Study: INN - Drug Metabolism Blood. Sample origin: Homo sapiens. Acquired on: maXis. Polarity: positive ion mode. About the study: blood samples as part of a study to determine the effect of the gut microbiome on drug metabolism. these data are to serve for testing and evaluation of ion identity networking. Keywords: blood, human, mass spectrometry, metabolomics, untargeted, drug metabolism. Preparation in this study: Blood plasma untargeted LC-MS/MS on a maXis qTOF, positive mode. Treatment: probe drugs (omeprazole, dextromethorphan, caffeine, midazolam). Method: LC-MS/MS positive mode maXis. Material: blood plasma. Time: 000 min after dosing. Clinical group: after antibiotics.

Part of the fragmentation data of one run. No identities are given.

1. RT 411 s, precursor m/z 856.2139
{[159.030]=109|[189.054]=132|[269.989]=109|[357.062]=220|[363.763]=105|[373.095]=115|[392.772]=125|[416.244]=125|[430.097]=158|[467.824]=105|[506.420]=122|[526.862]=118|[833.001]=138|[856.203]=1000}

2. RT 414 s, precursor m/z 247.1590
{[80.949]=92|[83.059]=46|[124.087]=1000|[125.087]=84|[125.976]=46|[129.990]=51|[148.047]=38|[165.110]=112|[189.010]=65|[189.113]=112|[201.984]=54|[206.141]=43|[207.146]=40|[236.892]=59}

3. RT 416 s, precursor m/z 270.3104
{[124.085]=101|[133.980]=64|[157.989]=84|[209.010]=96|[213.108]=123|[213.982]=64|[254.245]=142|[270.314]=1000}

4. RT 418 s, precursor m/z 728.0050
{[226.967]=109|[397.734]=122|[409.227]=138|[414.994]=125|[431.779]=109|[604.298]=161|[644.884]=109|[647.488]=122|[660.497]=125|[685.434]=1000|[686.434]=151|[686.470]=125|[724.722]=118|[728.002]=293}

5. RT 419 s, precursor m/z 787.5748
{[184.072]=1000|[185.075]=52}

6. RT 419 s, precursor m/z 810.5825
{[146.979]=118|[184.071]=252|[283.848]=76|[397.748]=109|[406.801]=55|[414.905]=61|[466.897]=85|[472.765]=58|[625.509]=249|[627.522]=113|[749.511]=247|[750.512]=95|[808.582]=1000|[810.591]=206}

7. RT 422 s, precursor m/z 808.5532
{[146.980]=568|[158.960]=151|[184.071]=627|[190.897]=337|[326.079]=151|[340.773]=179|[423.988]=167|[471.986]=171|[498.783]=167|[533.393]=163|[625.524]=294|[626.513]=194|[749.509]=1000|[806.577]=460}

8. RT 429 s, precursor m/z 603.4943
{[80.951]=164|[198.868]=133|[216.932]=242|[233.077]=116|[276.798]=113|[312.787]=136|[317.208]=188|[367.793]=140|[370.917]=119|[437.213]=126|[571.407]=130|[601.471]=181|[601.526]=423|[603.492]=1000}

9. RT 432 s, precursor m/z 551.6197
{[80.947]=575|[107.966]=471|[157.006]=414|[158.981]=471|[160.034]=379|[192.182]=379|[193.127]=425|[216.927]=919|[276.878]=528|[279.879]=402|[298.348]=1000|[305.103]=414|[373.241]=575|[449.332]=552}

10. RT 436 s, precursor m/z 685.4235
{[105.993]=1000|[175.033]=576|[184.979]=814|[193.087]=593|[240.094]=559|[290.974]=559|[300.873]=661|[302.009]=678|[470.886]=593|[522.843]=627|[603.710]=576|[617.993]=610|[681.973]=610|[683.579]=881}

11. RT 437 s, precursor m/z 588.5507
{[80.950]=551|[158.963]=405|[196.868]=189|[216.921]=335|[243.064]=189|[256.824]=168|[270.845]=178|[274.878]=184|[282.834]=178|[316.774]=178|[326.897]=173|[369.797]=211|[386.931]=205|[588.549]=1000}

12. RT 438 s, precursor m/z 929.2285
{[177.070]=95|[218.921]=68|[225.880]=68|[342.867]=87|[343.013]=122|[347.774]=65|[371.105]=127|[387.174]=65|[472.943]=72|[478.670]=70|[521.119]=72|[570.877]=70|[808.598]=84|[929.223]=1000}
